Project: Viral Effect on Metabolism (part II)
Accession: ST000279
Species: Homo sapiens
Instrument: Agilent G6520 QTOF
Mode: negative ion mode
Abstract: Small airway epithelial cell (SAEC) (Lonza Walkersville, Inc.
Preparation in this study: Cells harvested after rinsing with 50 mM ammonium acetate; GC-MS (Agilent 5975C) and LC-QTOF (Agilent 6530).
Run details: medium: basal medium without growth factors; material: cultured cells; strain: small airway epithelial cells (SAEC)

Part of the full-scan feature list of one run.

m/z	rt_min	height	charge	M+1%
237.091	0.20	8.8e3	1	9
265.147	0.20	8.4e3	1	15
221.028	0.20	4.9e3	-	-
235.045	0.20	3.5e3	-	-
249.026	0.59	7.0e3	-	-
230.990	1.09	3.7e3	-	-
230.992	1.10	3.4e3	-	-
286.102	1.10	3.3e3	-	-
249.028	1.50	7.7e3	-	-
230.989	1.65	3.5e3	-	-
572.478	1.69	5.9e3	-	-
574.487	1.69	4.2e3	-	-
219.175	1.72	4.9e3	-	-
816.571	1.75	9.8e3	1	48
235.181	1.75	3.5e3	-	-
790.549	1.77	1.1e4	1	47
821.574	1.77	4.4e3	-	-
776.574	1.77	4.4e3	-	-
788.541	1.77	4.1e3	1	49
792.542	1.80	1.3e4	1	46
607.384	1.80	9.1e3	1	44
764.539	1.80	8.5e3	-	-
778.563	1.80	5.5e3	1	51
448.264	1.80	5.0e3	-	-
755.459	1.80	4.6e3	1	47
763.562	1.82	1.1e4	-	-
820.570	1.82	9.5e3	-	-
761.573	1.82	7.1e3	-	-
762.550	1.82	4.6e3	-	-
736.532	1.82	4.1e3	-	-
414.253	1.82	4.0e3	-	-
165.023	1.82	3.6e3	-	-
291.103	1.82	3.2e3	-	-
275.220	1.84	4.5e3	-	-
734.532	1.84	3.8e3	-	-
735.535	1.84	3.4e3	-	-
475.305	1.84	3.3e3	-	-
432.264	1.85	4.4e3	-	-
447.276	1.85	4.0e3	-	-
794.948	1.85	3.3e3	-	-
249.029	1.87	5.3e3	-	-
121.030	1.87	3.7e3	-	-
475.301	1.87	3.2e3	-	-
581.368	1.89	7.5e3	1	52
122.968	1.89	3.4e3	-	-
572.479	1.90	1.4e4	1	35
433.295	1.90	1.3e4	-	-
574.488	1.90	9.3e3	1	39
599.500	1.90	3.7e3	-	-
473.272	1.90	3.6e3	-	-
416.269	1.92	7.3e3	-	-
461.289	1.92	3.9e3	-	-
449.288	1.92	3.3e3	-	-
407.279	1.94	6.7e3	-	-
390.252	1.94	3.4e3	-	-
434.294	1.95	4.0e3	-	-
459.308	1.97	3.9e3	-	-
536.503	2.09	1.5e4	1	38
534.487	2.10	3.6e3	1	45
538.518	2.12	7.3e3	-	-
315.289	2.12	5.2e3	1	26
336.326	2.14	1.2e4	1	28
309.255	2.14	6.5e3	1	26
219.175	2.17	1.7e4	-	-
343.169	2.17	3.8e3	1	29
596.524	2.19	3.6e3	-	-
445.186	2.20	9.5e3	1	29
473.221	2.20	4.2e3	-	-
205.159	2.22	4.9e3	1	16
363.091	2.24	3.4e3	-	-
341.108	2.29	3.3e4	1	15
377.084	2.29	7.9e3	-	-
247.047	2.30	8.9e3	-	-
174.956	2.30	3.2e3	-	-
351.093	2.30	3.2e3	1	39
119.036	2.32	2.7e5	1	7
982.992	2.32	2.0e5	1	19
966.997	2.32	1.9e5	1	19
255.233	2.32	9.9e4	1	18
966.000	2.32	7.1e4	-	-
283.264	2.32	6.6e4	1	18
805.985	2.32	6.1e4	1	18
1033.988	2.32	4.0e4	1	21
996.011	2.32	3.7e4	1	24
172.958	2.32	3.5e4	-	-
1040.038	2.32	3.3e4	1	27
955.971	2.32	3.1e4	1	21
154.947	2.32	2.5e4	-	-
1176.235	2.32	1.6e4	1	35
253.217	2.32	1.1e4	1	22
281.248	2.32	9.6e3	1	15
227.201	2.32	8.6e3	1	17
285.047	2.32	8.3e3	-	-
137.027	2.32	7.2e3	-	-
136.937	2.32	7.0e3	-	-
241.217	2.32	6.7e3	1	21
882.996	2.32	6.1e3	1	16
325.183	2.32	6.0e3	1	25
253.021	2.32	6.0e3	1	24
186.973	2.32	6.0e3	-	-
